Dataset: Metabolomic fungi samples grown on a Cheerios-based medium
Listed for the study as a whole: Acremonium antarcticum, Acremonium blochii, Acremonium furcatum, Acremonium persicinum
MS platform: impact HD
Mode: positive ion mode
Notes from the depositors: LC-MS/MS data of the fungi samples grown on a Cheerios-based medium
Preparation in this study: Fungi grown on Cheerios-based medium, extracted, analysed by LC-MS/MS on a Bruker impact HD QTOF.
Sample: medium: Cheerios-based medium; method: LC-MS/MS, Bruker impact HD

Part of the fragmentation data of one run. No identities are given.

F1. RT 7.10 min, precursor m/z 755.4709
123.0410 = 0.014 / 137.0548 = 0.012 / 181.0828 = 0.012 / 197.0792 = 0.012 / 209.0800 = 0.013 / 223.0941 = 0.011 / 255.1207 = 0.019 / 257.0835 = 0.009 / 295.1575 = 0.013 / 699.4088 = 0.038 / 700.4086 = 0.014 / 753.3818 = 0.010 / 753.4543 = 0.035 / 755.4724 = 1.000

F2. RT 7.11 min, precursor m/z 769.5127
269.0799 = 0.196 / 287.0933 = 0.337 / 305.1030 = 0.193 / 315.0877 = 0.556 / 333.0974 = 1.000 / 334.0993 = 0.200 / 343.1548 = 0.257 / 351.1093 = 0.495 / 371.1484 = 0.325 / 379.1024 = 0.533 / 389.1601 = 0.657 / 435.1690 = 0.194 / 445.2236 = 0.623 / 767.4728 = 0.293

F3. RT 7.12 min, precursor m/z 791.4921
661.3571 = 0.006 / 735.4290 = 0.049 / 736.4324 = 0.018 / 737.4359 = 0.005 / 787.5192 = 0.008 / 788.5245 = 0.023 / 789.5362 = 0.007 / 791.4922 = 1.000

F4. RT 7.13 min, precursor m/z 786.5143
300.1595 = 0.036 / 318.1695 = 0.054 / 328.1535 = 0.033 / 346.1647 = 0.122 / 347.1686 = 0.032 / 364.1762 = 0.044 / 614.3637 = 0.031 / 666.4733 = 0.020 / 674.3865 = 0.023 / 726.4915 = 0.134 / 727.5062 = 0.064 / 728.5203 = 0.030 / 735.4271 = 0.042 / 786.5134 = 1.000

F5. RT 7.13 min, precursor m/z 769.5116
241.0870 = 0.253 / 269.0818 = 1.000 / 287.0904 = 0.264 / 315.0871 = 0.318 / 333.0958 = 0.403 / 343.1535 = 0.542 / 371.1499 = 0.407 / 379.1026 = 0.261 / 389.1603 = 0.410 / 417.2286 = 0.762 / 445.2233 = 0.534 / 491.3000 = 0.306 / 519.2981 = 0.331 / 767.4724 = 0.510

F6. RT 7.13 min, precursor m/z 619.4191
123.0404 = 0.048 / 195.0984 = 0.027 / 197.0789 = 0.029 / 209.0768 = 0.028 / 211.0945 = 0.024 / 237.1070 = 0.021 / 255.1199 = 0.023 / 295.1536 = 0.026 / 313.1622 = 0.022 / 329.1582 = 0.032 / 540.0075 = 0.038 / 563.3561 = 0.041 / 617.4042 = 0.119 / 619.4188 = 1.000

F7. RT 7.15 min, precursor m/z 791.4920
661.3550 = 0.010 / 735.4271 = 0.041 / 736.4327 = 0.016 / 788.5293 = 0.012 / 789.5343 = 0.005 / 791.4918 = 1.000

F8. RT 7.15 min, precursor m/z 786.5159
269.0807 = 0.140 / 300.1588 = 0.052 / 343.1537 = 0.070 / 346.1654 = 0.134 / 364.1767 = 0.050 / 417.2294 = 0.104 / 445.2189 = 0.052 / 491.2980 = 0.061 / 519.2957 = 0.079 / 661.3555 = 0.051 / 726.4920 = 0.144 / 727.5123 = 0.080 / 735.4296 = 0.193 / 786.5125 = 1.000

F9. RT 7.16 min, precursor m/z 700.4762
123.0412 = 0.031 / 246.1482 = 0.028 / 256.1331 = 0.036 / 274.1443 = 0.047 / 302.1391 = 0.045 / 320.1483 = 0.238 / 321.1528 = 0.042 / 416.2043 = 0.030 / 528.3290 = 0.064 / 529.3334 = 0.027 / 588.3523 = 0.075 / 640.4543 = 0.167 / 641.4589 = 0.057 / 700.4764 = 1.000

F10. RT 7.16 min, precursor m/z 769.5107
241.0854 = 0.274 / 269.0806 = 1.000 / 287.0910 = 0.225 / 315.1583 = 0.299 / 343.1549 = 0.550 / 361.1668 = 0.152 / 371.1495 = 0.236 / 389.1590 = 0.156 / 417.2267 = 0.556 / 418.2305 = 0.166 / 445.2214 = 0.265 / 491.3001 = 0.247 / 519.2944 = 0.263 / 767.4694 = 0.461

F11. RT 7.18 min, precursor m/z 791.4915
123.0408 = 0.018 / 137.0563 = 0.009 / 223.0934 = 0.010 / 295.1527 = 0.012 / 519.3661 = 0.023 / 661.3470 = 0.015 / 728.5188 = 0.013 / 735.4324 = 0.049 / 736.4333 = 0.012 / 787.5408 = 0.029 / 788.5457 = 0.077 / 789.4307 = 0.008 / 789.5499 = 0.033 / 791.4915 = 1.000

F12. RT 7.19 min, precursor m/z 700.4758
228.1387 = 0.019 / 256.1343 = 0.035 / 274.1450 = 0.046 / 292.1523 = 0.021 / 302.1366 = 0.032 / 320.1487 = 0.123 / 321.1540 = 0.027 / 416.2059 = 0.021 / 528.3280 = 0.065 / 588.3511 = 0.071 / 589.3552 = 0.027 / 640.4544 = 0.150 / 641.4570 = 0.056 / 700.4765 = 1.000

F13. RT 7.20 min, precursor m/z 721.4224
122.0951 = 0.157 / 123.0422 = 0.277 / 137.0569 = 0.209 / 181.0835 = 0.160 / 195.0983 = 0.186 / 197.0778 = 0.192 / 237.1086 = 0.194 / 253.1408 = 0.164 / 381.1899 = 0.177 / 519.3635 = 0.325 / 658.4663 = 0.371 / 659.4661 = 0.157 / 718.4833 = 1.000 / 719.4872 = 0.762

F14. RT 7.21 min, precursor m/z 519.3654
123.0410 = 0.039 / 197.0784 = 0.018 / 203.0673 = 0.018 / 235.1296 = 0.019 / 237.1061 = 0.024 / 255.1196 = 0.029 / 295.1145 = 0.025 / 407.2414 = 0.212 / 408.2449 = 0.060 / 459.4173 = 0.018 / 516.4493 = 0.029 / 517.3757 = 0.245 / 517.4553 = 0.026 / 519.3658 = 1.000

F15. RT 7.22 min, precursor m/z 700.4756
123.0423 = 0.100 / 137.0555 = 0.081 / 195.0993 = 0.097 / 209.0774 = 0.119 / 211.0934 = 0.079 / 237.1072 = 0.070 / 255.1207 = 0.078 / 274.1430 = 0.063 / 311.1469 = 0.068 / 320.1507 = 0.098 / 528.3273 = 0.091 / 588.3530 = 0.095 / 640.4520 = 0.140 / 700.4755 = 1.000

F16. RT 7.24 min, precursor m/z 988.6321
614.4438 = 0.007 / 932.5653 = 0.012 / 933.5727 = 0.008 / 986.6168 = 0.081 / 988.6320 = 1.000

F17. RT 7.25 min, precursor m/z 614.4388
123.0408 = 0.060 / 137.0567 = 0.037 / 181.0834 = 0.031 / 195.0968 = 0.032 / 209.0762 = 0.034 / 237.1094 = 0.044 / 253.1038 = 0.030 / 255.1194 = 0.027 / 313.1606 = 0.033 / 329.1586 = 0.032 / 390.1873 = 0.073 / 502.3134 = 0.265 / 503.3179 = 0.087 / 614.4391 = 1.000

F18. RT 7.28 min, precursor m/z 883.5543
123.0401 = 0.025 / 181.0841 = 0.022 / 195.0970 = 0.017 / 197.0804 = 0.016 / 209.0779 = 0.025 / 251.0897 = 0.026 / 255.1224 = 0.015 / 311.1462 = 0.023 / 369.1850 = 0.016 / 827.4852 = 0.018 / 828.4814 = 0.020 / 881.5437 = 0.104 / 881.6281 = 0.026 / 883.5540 = 1.000

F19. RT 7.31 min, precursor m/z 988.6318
123.0417 = 0.023 / 986.6168 = 0.409 / 988.6323 = 1.000

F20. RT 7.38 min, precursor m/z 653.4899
123.0413 = 0.058 / 137.0563 = 0.054 / 181.0821 = 0.047 / 193.0816 = 0.047 / 195.0973 = 0.049 / 209.0771 = 0.049 / 237.1069 = 0.048 / 255.1218 = 0.039 / 317.2079 = 0.053 / 329.1576 = 0.036 / 371.2390 = 0.044 / 373.2359 = 0.038 / 651.5114 = 0.032 / 653.4921 = 1.000

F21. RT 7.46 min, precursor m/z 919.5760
863.5127 = 0.024 / 864.5194 = 0.011 / 915.6086 = 0.007 / 916.6105 = 0.017 / 917.6144 = 0.011 / 919.5751 = 1.000

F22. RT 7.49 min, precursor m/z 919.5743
279.1551 = 0.005 / 313.2733 = 0.005 / 863.5110 = 0.020 / 864.5149 = 0.010 / 915.6111 = 0.010 / 916.6094 = 0.035 / 917.6178 = 0.022 / 919.5739 = 1.000

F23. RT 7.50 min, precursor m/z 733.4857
207.1005 = 0.034 / 235.0969 = 0.029 / 261.0763 = 0.036 / 279.0862 = 0.133 / 280.0906 = 0.035 / 297.0952 = 0.097 / 353.1579 = 0.031 / 561.3403 = 0.050 / 621.3603 = 0.043 / 673.4642 = 0.146 / 674.4688 = 0.066 / 730.5225 = 0.124 / 731.5284 = 0.083 / 733.4858 = 1.000

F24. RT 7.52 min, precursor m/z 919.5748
197.0787 = 0.006 / 856.5896 = 0.006 / 863.5080 = 0.022 / 864.5167 = 0.010 / 915.6135 = 0.011 / 916.6112 = 0.061 / 917.6188 = 0.046 / 919.5743 = 1.000

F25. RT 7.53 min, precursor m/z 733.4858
233.0805 = 0.049 / 239.0915 = 0.058 / 251.0902 = 0.055 / 261.0744 = 0.044 / 279.0867 = 0.209 / 297.0981 = 0.138 / 353.1609 = 0.046 / 561.3405 = 0.042 / 621.3585 = 0.036 / 673.4639 = 0.176 / 674.4664 = 0.066 / 730.5235 = 0.169 / 731.5258 = 0.095 / 733.4869 = 1.000

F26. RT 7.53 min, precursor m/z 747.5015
123.0405 = 0.014 / 228.0870 = 0.014 / 329.1543 = 0.009 / 340.2080 = 0.010 / 576.3821 = 0.009 / 636.4014 = 0.018 / 666.5283 = 0.012 / 688.5129 = 0.055 / 689.5182 = 0.028 / 691.4382 = 0.029 / 692.4445 = 0.008 / 744.5524 = 0.010 / 745.4863 = 0.113 / 747.5012 = 1.000

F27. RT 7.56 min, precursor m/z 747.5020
123.0419 = 0.030 / 181.0825 = 0.015 / 195.0974 = 0.014 / 197.0768 = 0.017 / 255.1189 = 0.030 / 269.1332 = 0.012 / 329.1603 = 0.019 / 341.1625 = 0.013 / 387.1919 = 0.014 / 691.4375 = 0.031 / 692.4454 = 0.022 / 744.5441 = 0.029 / 745.4883 = 0.090 / 747.5003 = 1.000

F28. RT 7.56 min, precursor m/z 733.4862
123.0415 = 0.073 / 223.0930 = 0.054 / 233.0813 = 0.112 / 239.0910 = 0.061 / 251.0907 = 0.071 / 255.1211 = 0.081 / 279.0856 = 0.330 / 294.1353 = 0.084 / 297.0970 = 0.176 / 329.1548 = 0.053 / 673.4649 = 0.129 / 730.5222 = 0.211 / 731.5299 = 0.114 / 733.4860 = 1.000

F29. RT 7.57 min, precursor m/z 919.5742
123.0411 = 0.135 / 181.0837 = 0.061 / 253.1041 = 0.056 / 255.1220 = 0.082 / 267.1199 = 0.073 / 321.1369 = 0.081 / 323.1431 = 0.054 / 427.1881 = 0.053 / 856.5999 = 0.091 / 857.5973 = 0.066 / 915.6102 = 0.111 / 916.6092 = 0.579 / 917.6188 = 0.480 / 919.5737 = 1.000

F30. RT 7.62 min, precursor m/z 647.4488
123.0403 = 0.037 / 181.0815 = 0.018 / 195.0980 = 0.020 / 197.0764 = 0.020 / 209.0788 = 0.024 / 255.1191 = 0.029 / 329.1579 = 0.033 / 341.1562 = 0.015 / 343.1711 = 0.014 / 423.1995 = 0.033 / 535.3235 = 0.187 / 536.3283 = 0.062 / 537.3372 = 0.036 / 647.4479 = 1.000

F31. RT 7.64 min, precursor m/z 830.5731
123.0414 = 0.084 / 181.0829 = 0.056 / 195.1004 = 0.046 / 197.0774 = 0.047 / 237.1091 = 0.052 / 277.1062 = 0.076 / 295.1166 = 0.078 / 325.1611 = 0.058 / 334.1624 = 0.068 / 397.1862 = 0.046 / 770.5521 = 0.111 / 771.5546 = 0.061 / 828.5621 = 0.244 / 830.5739 = 1.000

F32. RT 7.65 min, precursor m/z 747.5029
205.0861 = 0.060 / 223.0942 = 0.040 / 251.0911 = 0.323 / 252.0940 = 0.045 / 269.1016 = 0.130 / 308.1472 = 0.039 / 575.3602 = 0.080 / 635.3776 = 0.060 / 684.5179 = 0.039 / 687.4780 = 0.108 / 688.4995 = 0.063 / 744.5383 = 0.251 / 745.5433 = 0.132 / 747.5020 = 1.000

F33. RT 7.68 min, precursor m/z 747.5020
205.0850 = 0.044 / 233.0810 = 0.088 / 251.0903 = 0.205 / 252.0948 = 0.041 / 269.1013 = 0.292 / 270.1053 = 0.044 / 575.3539 = 0.069 / 635.3775 = 0.044 / 684.5142 = 0.034 / 687.4798 = 0.173 / 688.4879 = 0.063 / 744.5380 = 0.192 / 745.5436 = 0.129 / 747.5019 = 1.000

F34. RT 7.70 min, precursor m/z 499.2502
123.0403 = 0.915 / 179.0661 = 0.331 / 181.0829 = 1.000 / 195.0986 = 0.655 / 197.0784 = 0.626 / 209.0771 = 0.444 / 237.1088 = 0.784 / 251.1241 = 0.490 / 255.1212 = 0.627 / 267.1216 = 0.453 / 295.1476 = 0.340 / 309.1708 = 0.342 / 311.1468 = 0.334 / 499.2495 = 0.389

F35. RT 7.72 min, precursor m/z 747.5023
123.0415 = 0.116 / 181.0841 = 0.064 / 251.0918 = 0.561 / 253.1043 = 0.059 / 255.1188 = 0.077 / 269.1001 = 0.167 / 308.1490 = 0.074 / 385.1862 = 0.057 / 575.3573 = 0.066 / 684.5154 = 0.093 / 687.4775 = 0.124 / 744.5372 = 0.812 / 745.5451 = 0.530 / 747.5040 = 1.000

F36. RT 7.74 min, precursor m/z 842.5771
137.0568 = 0.017 / 282.1497 = 0.016 / 300.1602 = 0.037 / 318.1697 = 0.035 / 328.1553 = 0.031 / 346.1658 = 0.145 / 347.1710 = 0.035 / 364.1752 = 0.048 / 670.4304 = 0.037 / 671.4324 = 0.018 / 730.4458 = 0.029 / 782.5573 = 0.106 / 783.5597 = 0.051 / 842.5778 = 1.000

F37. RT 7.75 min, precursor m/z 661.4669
179.0702 = 0.033 / 197.0797 = 0.051 / 225.0760 = 0.083 / 329.1608 = 0.024 / 377.1942 = 0.025 / 437.2169 = 0.032 / 489.3184 = 0.023 / 546.3763 = 0.026 / 549.3400 = 0.182 / 550.3459 = 0.054 / 601.4449 = 0.050 / 658.5040 = 0.139 / 659.5059 = 0.062 / 661.4673 = 1.000

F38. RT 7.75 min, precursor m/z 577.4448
123.0408 = 0.019 / 181.0830 = 0.013 / 197.0798 = 0.011 / 235.1303 = 0.011 / 237.1477 = 0.013 / 253.1413 = 0.012 / 255.1217 = 0.011 / 295.1534 = 0.013 / 295.1881 = 0.098 / 296.1910 = 0.016 / 535.3959 = 0.021 / 575.3190 = 0.013 / 575.4141 = 0.109 / 577.4460 = 1.000

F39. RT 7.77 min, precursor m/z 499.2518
123.0413 = 1.000 / 137.0582 = 0.664 / 177.0893 = 0.340 / 181.0841 = 0.656 / 193.0836 = 0.359 / 195.0987 = 0.486 / 197.0774 = 0.456 / 209.0776 = 0.345 / 223.0932 = 0.566 / 237.1122 = 0.573 / 251.1253 = 0.330 / 253.1067 = 0.306 / 255.1215 = 0.581 / 295.1537 = 0.332

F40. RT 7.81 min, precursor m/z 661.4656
179.0695 = 0.047 / 197.0799 = 0.040 / 207.0645 = 0.088 / 225.0760 = 0.378 / 226.0777 = 0.042 / 377.1922 = 0.041 / 489.3184 = 0.124 / 546.3751 = 0.066 / 549.3394 = 0.089 / 601.4471 = 0.171 / 602.4504 = 0.058 / 658.5035 = 0.313 / 659.5066 = 0.176 / 661.4667 = 1.000

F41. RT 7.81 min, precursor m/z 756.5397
123.0399 = 0.018 / 256.1325 = 0.031 / 274.1443 = 0.032 / 292.1534 = 0.029 / 302.1385 = 0.031 / 320.1494 = 0.175 / 321.1536 = 0.045 / 584.3912 = 0.074 / 585.3945 = 0.025 / 644.4096 = 0.050 / 645.4196 = 0.021 / 696.5196 = 0.109 / 697.5207 = 0.036 / 756.5400 = 1.000

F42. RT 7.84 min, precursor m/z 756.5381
123.0405 = 0.033 / 209.0783 = 0.027 / 256.1314 = 0.029 / 267.1185 = 0.030 / 274.1436 = 0.040 / 302.1384 = 0.036 / 320.1487 = 0.162 / 321.1541 = 0.030 / 584.3918 = 0.073 / 644.4131 = 0.101 / 645.4182 = 0.038 / 696.5170 = 0.141 / 697.5171 = 0.056 / 756.5388 = 1.000

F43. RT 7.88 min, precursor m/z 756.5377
123.0410 = 0.068 / 137.0562 = 0.053 / 181.0843 = 0.040 / 197.0782 = 0.043 / 223.0946 = 0.042 / 253.1050 = 0.048 / 267.1183 = 0.040 / 311.1451 = 0.038 / 320.1480 = 0.052 / 584.3929 = 0.036 / 644.4125 = 0.087 / 645.4125 = 0.037 / 696.5136 = 0.123 / 756.5378 = 1.000

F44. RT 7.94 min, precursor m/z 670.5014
123.0402 = 0.047 / 137.0570 = 0.031 / 181.0835 = 0.026 / 195.0989 = 0.029 / 197.0791 = 0.027 / 209.0783 = 0.027 / 255.1186 = 0.031 / 323.1461 = 0.022 / 329.1573 = 0.031 / 446.2489 = 0.087 / 447.2539 = 0.027 / 558.3762 = 0.227 / 559.3802 = 0.079 / 670.5009 = 1.000

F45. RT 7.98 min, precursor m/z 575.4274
123.0415 = 0.236 / 137.0565 = 0.113 / 181.0826 = 0.202 / 197.0801 = 0.165 / 209.0790 = 0.082 / 255.1216 = 0.167 / 267.1190 = 0.079 / 329.1572 = 0.147 / 463.3056 = 0.116 / 572.5099 = 0.121 / 573.2843 = 0.095 / 573.4100 = 0.108 / 573.5131 = 0.100 / 575.4206 = 1.000

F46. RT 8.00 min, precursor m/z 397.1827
123.0421 = 0.912 / 137.0561 = 0.641 / 181.0829 = 0.772 / 193.0806 = 0.698 / 197.0770 = 0.488 / 207.0969 = 0.436 / 209.0764 = 1.000 / 221.1150 = 0.560 / 223.0936 = 0.959 / 237.1092 = 0.544 / 265.1033 = 0.506 / 267.1201 = 0.756 / 395.1671 = 0.578 / 397.1775 = 0.519

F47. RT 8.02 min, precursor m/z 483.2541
122.0955 = 0.344 / 123.0406 = 1.000 / 137.0582 = 0.534 / 138.0646 = 0.239 / 181.0829 = 0.732 / 193.0836 = 0.493 / 209.0778 = 0.742 / 223.0948 = 0.337 / 235.1304 = 0.353 / 237.1078 = 0.792 / 255.1191 = 0.288 / 295.1532 = 0.303 / 481.2449 = 0.304 / 481.2770 = 0.331

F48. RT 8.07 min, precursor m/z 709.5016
123.0416 = 0.357 / 179.0673 = 0.171 / 181.0843 = 0.191 / 197.0797 = 0.171 / 237.1107 = 0.188 / 255.1251 = 0.177 / 295.1514 = 0.200 / 329.1570 = 0.220 / 393.1904 = 0.145 / 403.1987 = 0.168 / 427.2455 = 0.143 / 607.4298 = 0.292 / 707.4919 = 0.215 / 709.4998 = 1.000

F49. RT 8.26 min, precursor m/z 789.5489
123.0414 = 0.052 / 137.0569 = 0.045 / 207.1002 = 0.043 / 209.0763 = 0.066 / 279.0841 = 0.122 / 297.0980 = 0.049 / 353.1602 = 0.046 / 617.4038 = 0.047 / 677.4275 = 0.058 / 729.5272 = 0.112 / 730.5259 = 0.053 / 786.5837 = 0.093 / 787.5950 = 0.078 / 789.5482 = 1.000

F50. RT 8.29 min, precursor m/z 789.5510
123.0415 = 0.058 / 137.0560 = 0.048 / 197.0781 = 0.059 / 207.1021 = 0.046 / 209.0788 = 0.055 / 253.1035 = 0.039 / 279.0856 = 0.119 / 297.0975 = 0.079 / 353.1592 = 0.043 / 617.4022 = 0.057 / 729.5278 = 0.076 / 786.5878 = 0.097 / 787.5949 = 0.056 / 789.5511 = 1.000

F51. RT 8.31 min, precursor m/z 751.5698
123.0406 = 0.016 / 181.0823 = 0.016 / 197.0802 = 0.014 / 209.0770 = 0.018 / 223.0941 = 0.017 / 237.1107 = 0.013 / 255.1243 = 0.014 / 329.1593 = 0.010 / 341.1538 = 0.015 / 369.1866 = 0.014 / 397.1869 = 0.011 / 469.3126 = 0.025 / 470.3179 = 0.021 / 751.5707 = 1.000

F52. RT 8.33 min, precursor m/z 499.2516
123.0411 = 1.000 / 137.0567 = 0.287 / 177.0875 = 0.249 / 179.0675 = 0.280 / 181.0833 = 0.505 / 195.0990 = 0.438 / 197.0778 = 0.260 / 209.0799 = 0.248 / 223.0963 = 0.319 / 237.1087 = 0.369 / 251.1228 = 0.293 / 255.1205 = 0.374 / 295.1480 = 0.340 / 497.2697 = 0.308

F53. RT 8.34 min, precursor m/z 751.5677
123.0415 = 0.054 / 137.0558 = 0.023 / 181.0840 = 0.043 / 197.0759 = 0.019 / 209.0766 = 0.035 / 237.1126 = 0.026 / 255.1198 = 0.028 / 267.1205 = 0.022 / 329.1574 = 0.019 / 381.1919 = 0.020 / 385.1772 = 0.017 / 397.1840 = 0.020 / 469.3111 = 0.026 / 751.5685 = 1.000

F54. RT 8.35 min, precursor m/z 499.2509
123.0415 = 1.000 / 137.0567 = 0.372 / 179.0667 = 0.304 / 181.0826 = 0.685 / 195.0974 = 0.526 / 197.0763 = 0.267 / 209.0772 = 0.291 / 223.0915 = 0.311 / 237.1081 = 0.381 / 239.1244 = 0.342 / 253.1049 = 0.278 / 255.1186 = 0.529 / 293.1330 = 0.272 / 497.2683 = 0.270

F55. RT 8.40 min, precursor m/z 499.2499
123.0410 = 1.000 / 137.0559 = 0.256 / 163.0722 = 0.224 / 179.0665 = 0.264 / 179.1035 = 0.249 / 181.0835 = 0.658 / 193.0833 = 0.301 / 197.0782 = 0.256 / 209.0762 = 0.280 / 235.1281 = 0.313 / 237.1112 = 0.420 / 255.1196 = 0.407 / 267.1220 = 0.282 / 295.1496 = 0.442

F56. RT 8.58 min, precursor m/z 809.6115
123.0417 = 0.086 / 137.0553 = 0.056 / 179.1026 = 0.044 / 181.0824 = 0.051 / 197.0797 = 0.071 / 209.0790 = 0.051 / 253.1037 = 0.053 / 255.1203 = 0.069 / 295.1525 = 0.059 / 524.3293 = 0.049 / 805.5753 = 0.058 / 806.5787 = 0.270 / 807.5877 = 0.123 / 809.6093 = 1.000

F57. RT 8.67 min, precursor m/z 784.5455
122.0961 = 1.000 / 123.0416 = 0.128 / 123.0992 = 0.109 / 137.0585 = 0.183 / 181.0813 = 0.115 / 195.1003 = 0.103 / 197.0815 = 0.112 / 209.0754 = 0.113 / 251.1266 = 0.097 / 253.1047 = 0.126 / 255.1234 = 0.120 / 295.1506 = 0.151 / 387.1968 = 0.107 / 409.2240 = 0.106

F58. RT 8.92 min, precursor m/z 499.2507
121.0614 = 0.481 / 123.0413 = 0.904 / 137.0566 = 0.545 / 179.1054 = 0.402 / 181.0829 = 0.973 / 193.0832 = 0.349 / 195.0992 = 0.585 / 197.0760 = 0.410 / 209.0774 = 0.477 / 237.1090 = 1.000 / 253.1054 = 0.587 / 255.1207 = 0.643 / 295.1507 = 0.434 / 309.1669 = 0.369

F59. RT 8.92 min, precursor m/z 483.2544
122.0955 = 0.285 / 123.0409 = 1.000 / 179.0653 = 0.271 / 181.0822 = 0.458 / 195.0981 = 0.269 / 209.0786 = 0.461 / 223.0960 = 0.217 / 235.1318 = 0.264 / 237.1096 = 0.697 / 253.1031 = 0.249 / 267.1204 = 0.308 / 277.1411 = 0.252 / 295.1520 = 0.268 / 483.2579 = 0.315

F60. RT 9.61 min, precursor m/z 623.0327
289.9432 = 0.053 / 311.9532 = 0.048 / 351.9576 = 0.062 / 393.9712 = 0.164 / 413.9772 = 0.083 / 415.9736 = 0.088 / 455.9880 = 0.126 / 475.9873 = 0.179 / 477.9884 = 0.213 / 478.9720 = 0.051 / 540.0069 = 0.725 / 541.0049 = 0.092 / 558.0150 = 0.213 / 623.0335 = 1.000

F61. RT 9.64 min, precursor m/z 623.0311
287.9472 = 0.061 / 351.9639 = 0.088 / 393.9742 = 0.230 / 395.9696 = 0.046 / 413.9788 = 0.068 / 415.9709 = 0.095 / 455.9860 = 0.160 / 457.9824 = 0.055 / 475.9924 = 0.239 / 477.9912 = 0.172 / 540.0040 = 0.806 / 541.0078 = 0.157 / 558.0162 = 0.259 / 623.0336 = 1.000

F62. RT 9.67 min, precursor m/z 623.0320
311.9480 = 0.056 / 351.9629 = 0.096 / 353.9525 = 0.071 / 393.9680 = 0.136 / 413.9747 = 0.149 / 415.9724 = 0.076 / 455.9870 = 0.188 / 457.9892 = 0.068 / 476.0003 = 0.185 / 477.9894 = 0.330 / 540.0081 = 0.920 / 541.0060 = 0.109 / 558.0135 = 0.330 / 623.0295 = 1.000

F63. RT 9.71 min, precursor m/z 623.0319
331.9577 = 0.039 / 333.9468 = 0.051 / 351.9590 = 0.048 / 353.9541 = 0.046 / 393.9675 = 0.145 / 413.9790 = 0.072 / 415.9738 = 0.092 / 455.9910 = 0.119 / 475.9974 = 0.082 / 477.9908 = 0.222 / 540.0049 = 0.830 / 541.0007 = 0.067 / 558.0188 = 0.281 / 623.0319 = 1.000
